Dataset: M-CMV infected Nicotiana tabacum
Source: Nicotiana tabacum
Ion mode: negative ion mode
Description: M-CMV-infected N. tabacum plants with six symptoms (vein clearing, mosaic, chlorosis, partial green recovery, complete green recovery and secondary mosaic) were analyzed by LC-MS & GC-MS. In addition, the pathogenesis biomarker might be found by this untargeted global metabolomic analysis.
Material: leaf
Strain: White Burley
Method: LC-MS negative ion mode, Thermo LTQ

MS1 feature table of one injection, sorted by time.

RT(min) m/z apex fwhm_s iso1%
2.09 294.0 3.2e3 2 -
2.09 411.2 1.7e3 2 -
2.09 132.2 2.5e3 18 -
2.09 206.3 1.3e3 2 -
2.09 340.2 1.1e3 2 -
2.09 305.2 8.3e2 3 -
2.10 339.2 2.7e3 2 -
2.10 344.1 7.2e2 3 -
2.11 182.0 3.4e3 2 -
2.11 337.2 2.8e3 2 27
2.11 289.2 2.3e3 2 -
2.11 387.3 2.2e3 2 32
2.11 688.2 1.0e3 3 -
2.11 683.1 8.0e2 3 -
2.12 592.2 3.7e3 2 33
2.12 296.2 8.2e2 8 -
2.13 265.2 1.0e3 7 -
2.14 213.2 6.5e3 3 -
2.14 106.1 1.6e3 3 -
2.14 595.2 8.6e2 1 55
2.14 160.1 7.9e2 3 -
2.14 450.9 2.7e3 2 39
2.14 532.4 1.4e3 2 36
2.14 509.2 8.5e2 3 -
2.14 491.2 8.1e2 3 -
2.15 529.1 4.5e3 3 -
2.15 188.1 4.1e3 2 -
2.15 349.2 3.9e3 2 34
2.15 272.2 2.1e3 2 -
2.15 230.1 1.4e3 4 -
2.15 326.1 1.2e3 4 -
2.15 237.1 9.4e2 4 -
2.15 356.2 8.7e2 2 -
2.15 273.3 7.2e2 2 -
2.16 529.3 3.6e3 3 -
2.16 287.2 2.9e3 5 -
2.16 307.8 1.9e3 3 -
2.16 266.0 1.7e3 3 -
2.16 331.1 1.4e3 2 -
2.16 880.5 1.1e3 2 30
2.16 363.3 1.1e3 4 -
2.16 240.1 8.6e2 3 -
2.16 313.2 7.2e2 7 -
2.17 647.6 6.1e3 2 -
2.17 664.4 5.7e3 2 47
2.17 258.1 5.1e3 2 30
2.17 455.3 3.7e3 2 45
2.17 319.2 2.9e3 2 -
2.17 292.1 2.9e3 3 32
2.17 302.1 2.4e3 2 -
2.17 517.1 2.2e3 2 24
2.17 244.1 1.7e3 2 -
2.17 307.3 1.6e3 2 -
2.17 246.1 1.6e3 3 -
2.17 446.2 1.4e3 4 -
2.17 938.8 1.2e3 3 -
2.17 856.2 1.0e3 2 -
2.17 262.4 8.0e2 4 -
2.17 538.1 7.6e2 4 -
2.17 414.6 4.2e3 4 -
2.17 438.3 2.6e3 2 -
2.17 663.2 1.8e3 2 -
2.17 361.2 1.7e3 4 -
2.17 621.5 1.7e3 3 -
2.17 321.2 1.6e3 2 -
2.17 222.2 1.6e3 4 -
2.17 646.6 1.4e3 2 -
2.17 388.3 1.1e3 3 -
2.17 387.3 1.0e3 3 -
2.17 857.6 9.9e2 2 -
2.17 395.3 8.9e2 3 -
2.17 357.2 7.8e2 6 -
2.17 270.3 7.5e2 5 -
2.17 453.3 7.2e2 5 -
2.18 410.3 1.9e3 3 -
2.18 454.2 1.5e3 4 -
2.18 615.3 1.4e3 2 -
2.18 271.2 1.3e3 3 -
2.18 620.6 1.2e3 2 -
2.18 451.3 1.1e3 3 -
2.18 450.2 1.0e3 3 -
2.19 411.2 6.7e3 1 -
2.19 251.1 4.0e3 2 21
2.19 220.2 3.5e3 2 -
2.19 434.3 3.4e3 2 31
2.19 638.5 3.4e3 1 -
2.19 406.4 3.3e3 4 -
2.19 639.5 2.3e3 1 41
2.19 396.3 1.7e3 2 39
2.19 329.2 1.6e3 5 -
2.19 616.2 1.5e3 2 32
2.19 373.2 1.5e3 3 -
2.19 654.3 1.4e3 2 55
2.19 233.1 1.4e3 3 -
2.19 433.3 1.1e3 2 -
2.19 303.1 1.1e3 4 -
2.19 295.2 9.4e2 5 -
2.19 544.2 8.6e2 2 -
2.19 450.5 8.0e2 3 -
2.19 860.5 7.3e2 5 -
2.19 241.1 6.8e3 2 -
2.19 633.4 6.8e3 2 -
2.19 288.4 3.0e3 3 -
2.19 386.3 2.8e3 2 -
2.19 243.1 2.7e3 2 -
2.19 231.1 2.2e3 5 -
2.19 405.3 2.0e3 2 -
2.19 445.3 2.0e3 3 -
2.19 611.3 1.3e3 2 -
2.19 286.3 1.2e3 3 -
2.19 353.3 1.2e3 2 -
2.19 335.3 1.1e3 2 -
2.19 447.2 1.1e3 4 -
2.19 558.5 9.4e2 2 -
2.19 301.2 8.5e2 8 -
2.19 637.4 8.4e2 4 -
2.19 390.4 7.6e2 6 -
2.19 875.2 7.3e2 3 -
2.20 289.1 7.0e3 2 16
2.20 245.1 4.7e3 2 -
2.20 201.2 3.5e3 5 -
2.20 423.3 1.5e3 2 -
2.20 612.0 1.3e3 3 -
2.20 545.1 7.1e2 2 -
2.20 344.2 7.1e2 3 -
2.21 311.1 2.2e3 4 23
2.21 457.3 1.0e3 6 -
2.21 688.2 7.1e2 2 -
2.22 456.3 1.9e3 2 -
2.23 481.2 7.6e2 2 42
2.24 159.1 6.9e3 3 -
2.24 229.1 1.8e3 2 -
2.24 365.2 1.4e3 2 -
2.25 389.2 1.5e3 3 -
2.25 263.1 7.9e2 4 -
2.26 417.3 1.8e3 2 -
2.26 292.2 1.2e3 3 -
2.26 238.1 9.5e2 2 -
2.27 307.2 3.4e3 3 -
2.27 192.1 2.9e3 3 -
2.27 517.1 2.2e3 3 40
2.27 461.3 1.8e3 2 -
2.27 433.3 1.8e3 3 -
2.28 277.2 1.8e3 4 -
2.28 363.2 1.4e3 2 -
2.28 367.4 1.3e3 4 -
2.28 408.2 8.2e2 2 -
2.29 368.0 6.6e3 2 29
2.29 420.9 3.7e3 2 33
2.29 407.2 1.5e3 3 -
2.29 705.9 1.4e3 3 -
2.29 400.0 1.1e3 4 -
2.29 298.1 1.0e3 3 -
2.29 390.2 9.0e2 4 -
2.29 350.2 8.9e2 4 -
2.29 415.2 7.1e2 3 -
2.29 385.1 2.0e3 2 -
2.29 398.4 1.9e3 3 -
2.29 399.2 1.4e3 3 -
2.29 218.2 1.4e3 3 -
2.29 317.3 1.2e3 3 -
2.29 388.3 9.1e2 5 -
2.29 499.4 8.2e2 4 -
2.30 336.3 1.4e3 4 -
2.30 228.3 8.2e2 8 -
2.30 725.2 7.2e2 5 -
2.31 83.0 6.2e3 20 -
2.31 146.0 4.0e3 20 -
2.31 513.2 3.3e3 9 40
2.31 455.3 2.3e3 2 -
2.32 393.2 1.6e3 3 38
2.32 372.2 1.1e3 2 -
2.32 592.2 9.6e2 4 55
2.32 341.2 7.5e2 2 -
2.33 371.0 1.3e3 2 -
2.33 327.1 1.1e3 3 -
2.33 491.2 7.1e2 5 -
2.34 289.2 3.0e3 2 -
2.34 268.1 2.8e3 2 -
2.34 784.2 1.7e3 3 -
2.35 349.2 1.8e3 2 -
2.35 605.1 1.7e3 3 39
2.35 417.3 1.7e3 2 41
2.35 265.1 1.4e3 3 -
2.35 272.3 8.8e2 2 -
2.35 376.2 1.0e3 2 -
2.36 450.2 1.7e3 3 -
2.36 222.3 9.6e2 4 -
2.36 358.3 7.6e2 4 -
2.37 526.0 7.0e3 2 27
2.37 366.2 2.0e3 2 -
2.37 458.3 7.0e2 3 -
2.38 111.1 2.0e3 12 -
2.38 245.1 1.3e3 6 -
2.39 405.2 9.8e2 3 -
2.39 356.2 8.5e2 3 -
2.39 432.1 8.4e2 2 -
2.40 350.2 3.9e3 2 -
2.40 390.2 1.2e3 3 -
2.40 342.2 1.0e3 5 -
2.40 323.1 8.4e2 3 35
2.40 404.2 8.1e2 11 -
2.40 517.0 1.0e3 5 -
2.40 363.2 1.0e3 4 -
2.40 268.1 8.7e2 3 -
2.41 438.3 1.2e3 2 -
2.41 354.1 9.6e2 3 -
2.41 385.3 8.5e2 5 -
2.41 314.2 7.5e2 7 -
2.42 191.0 6.0e3 2 -
2.42 163.0 4.4e3 9 -
2.42 359.1 1.6e3 2 -
2.42 236.4 1.3e3 3 -
2.42 394.4 1.1e3 2 -
2.42 383.2 9.0e2 3 -
2.43 90.3 2.8e3 2 -
2.43 674.9 1.2e3 3 -
2.43 400.0 1.1e3 4 -
2.43 377.2 9.7e2 6 -
2.44 563.3 2.2e3 2 28
2.44 281.2 2.2e3 5 -
2.44 486.3 1.7e3 2 50
2.44 214.2 1.4e3 2 -
2.44 386.2 1.3e3 6 -
2.44 436.1 1.2e3 10 -
2.44 469.1 1.0e3 3 -
2.44 433.2 1.0e3 4 -
2.44 425.3 8.1e2 4 -
2.45 221.1 6.5e3 2 18
2.45 318.6 1.4e3 21 -
2.45 307.1 1.1e3 3 -
2.45 445.3 7.7e2 5 -
2.45 367.1 2.0e3 3 -
2.45 239.0 1.7e3 4 -
2.46 195.0 3.9e3 2 -
2.46 277.1 1.7e3 3 27
2.46 263.1 1.4e3 3 -
2.46 509.1 1.3e3 3 41
2.46 484.1 9.7e2 6 -
2.46 344.2 8.3e2 2 -
2.46 443.1 8.0e2 3 -
2.47 295.1 2.9e3 2 20
2.47 235.1 1.3e3 3 -
2.47 533.2 1.1e3 3 -
2.47 336.3 8.0e2 2 -
2.47 537.2 7.1e2 4 54
2.48 153.1 5.4e3 2 17
2.48 314.3 1.0e3 3 -
2.48 431.2 9.1e2 6 -
2.48 398.4 8.2e2 3 -
2.48 251.0 8.0e2 6 -
2.49 397.2 1.6e3 2 -
2.49 361.2 1.4e3 3 -
2.49 390.1 1.2e3 2 -
2.49 160.1 9.5e2 4 -
2.50 349.2 5.7e3 2 -
2.50 484.9 2.5e3 2 -
2.50 417.3 2.4e3 3 34
2.50 259.1 2.0e3 2 30
2.50 342.2 1.0e3 2 -
2.52 206.1 1.6e3 2 -
2.52 423.4 1.3e3 2 -
2.52 521.2 1.3e3 3 -
2.52 395.2 9.0e2 4 -
2.53 544.8 6.8e3 2 -
2.53 705.8 6.7e3 3 -
2.53 389.1 3.9e3 2 -
2.53 393.1 2.9e3 2 30
2.53 728.9 2.8e3 2 48
2.53 416.0 2.6e3 2 -
2.53 275.0 2.4e3 4 -
2.53 375.1 2.3e3 2 -
2.53 399.0 2.2e3 2 36
2.53 391.2 2.0e3 2 -
2.53 176.1 1.2e3 2 -
2.53 566.8 1.0e3 2 -
2.54 615.3 1.6e3 3 30
2.55 261.2 5.6e3 2 16
2.55 90.2 2.5e3 8 -
2.55 344.3 1.5e3 2 -
2.55 451.3 8.5e2 3 -
2.56 254.6 2.4e3 4 -
2.56 327.0 1.7e3 2 36
2.56 433.3 1.4e3 3 -
2.56 397.1 1.1e3 2 42
2.56 466.5 9.9e2 4 -
2.56 326.3 8.1e2 7 -
2.56 432.3 7.2e2 4 -
2.57 361.2 3.7e3 2 25
2.57 125.1 3.1e3 3 -
2.57 357.3 1.9e3 2 -
2.57 714.4 1.9e3 2 56
2.57 365.2 1.0e3 2 -
2.58 320.2 2.6e3 3 -
2.58 200.2 1.8e3 2 -
2.58 321.1 1.7e3 2 -
2.58 236.9 1.7e3 29 -
2.58 499.3 1.6e3 3 45
2.58 348.1 1.0e3 3 -
2.58 307.1 9.8e2 2 -
2.58 353.1 7.9e2 3 -
2.59 247.1 1.0e3 3 -
2.59 427.3 7.9e2 3 -
2.59 340.1 1.2e3 2 -
2.60 405.2 2.9e3 2 40
2.60 859.3 2.6e3 2 -
2.60 403.2 1.3e3 3 -
2.60 404.4 8.4e2 5 -
2.61 254.2 4.4e3 1 -
2.61 227.1 3.3e3 3 -
2.61 816.3 1.3e3 2 34
2.61 634.4 1.1e3 3 56
2.61 317.0 7.9e2 5 -
2.62 215.2 2.4e3 2 -
2.62 275.9 2.4e3 2 -
2.62 445.1 1.9e3 2 37
2.62 442.3 1.2e3 2 -
2.62 443.3 8.4e2 2 -
2.63 211.1 2.6e3 3 -
2.63 473.1 1.8e3 2 -
2.63 96.1 1.8e3 29 -
2.63 458.4 1.7e3 2 -
2.63 263.2 1.5e3 2 -
2.63 429.3 1.5e3 3 -
2.63 455.1 1.4e3 4 -
2.63 434.0 1.1e3 1 -
2.63 830.3 1.0e3 3 47
2.63 343.3 9.4e2 3 -
2.63 212.1 9.2e2 7 -
2.63 459.3 9.0e2 3 -
2.63 300.3 8.7e2 2 -
2.63 690.2 7.7e2 1 63
2.64 160.3 2.0e3 6 -
2.64 342.3 1.9e3 2 -
2.64 351.2 1.4e3 2 -
2.64 781.2 1.1e3 2 -
2.64 393.1 1.1e3 3 39
2.64 411.2 9.8e2 3 -
2.64 329.1 3.1e3 2 31
2.64 353.4 1.3e3 2 -
2.64 375.2 1.2e3 4 -
2.64 421.0 1.2e3 3 -
2.64 422.2 1.0e3 2 -
2.64 377.2 9.7e2 3 -
2.64 523.3 8.9e2 2 -
2.64 726.6 7.7e2 3 -
2.65 439.0 3.0e3 2 40
2.65 259.1 2.0e3 2 -
2.65 463.3 1.7e3 2 34
2.65 788.2 1.5e3 3 47
2.65 391.0 1.1e3 2 -
2.65 395.0 1.1e3 4 38
2.65 409.2 1.0e3 3 -
2.65 272.2 9.1e2 5 -
2.65 295.2 8.7e2 5 -
2.65 309.1 8.2e2 3 -
2.66 573.3 1.3e3 2 -
2.66 190.2 1.1e3 5 -
2.66 249.3 9.7e2 3 -
2.66 340.3 9.0e2 3 -
2.66 728.4 7.4e2 4 -
2.67 243.1 5.3e3 2 22
2.67 365.1 5.2e3 2 20
2.67 359.2 1.9e3 3 -
2.67 287.1 7.7e2 5 -
2.67 590.3 7.2e2 7 -
2.68 467.3 2.9e3 2 -
2.68 461.2 1.4e3 3 -
2.68 358.3 1.1e3 3 -
2.68 753.3 9.8e2 2 44
2.69 275.1 3.8e3 2 21
2.69 477.2 3.0e3 2 27
2.69 453.2 2.1e3 2 45
2.69 324.1 2.1e3 5 -
2.69 417.3 1.3e3 2 -
2.69 385.3 1.2e3 2 -
2.69 221.1 1.2e3 4 -
2.69 341.2 1.1e3 8 -
2.69 338.1 7.7e2 2 -
2.69 382.4 7.4e2 3 -
2.69 222.3 1.4e3 2 -
2.69 437.2 1.3e3 3 -
2.69 465.2 1.3e3 2 -
2.69 488.3 1.2e3 3 39
2.69 218.1 1.1e3 3 -
2.70 619.1 1.7e3 1 -
2.71 235.1 1.7e3 3 -
2.71 271.2 1.7e3 2 -
2.71 305.0 1.5e3 3 -
2.71 460.5 9.4e2 6 -
2.72 345.1 2.2e3 2 25
2.72 297.2 1.8e3 4 -
2.72 460.3 1.6e3 4 -
2.72 228.3 1.2e3 4 -
2.72 458.4 1.0e3 2 -
2.72 110.2 9.5e2 7 -
2.73 481.2 5.0e3 8 28
2.73 236.4 1.2e3 5 -
2.73 402.9 1.1e3 3 -
2.73 316.2 9.2e2 3 -
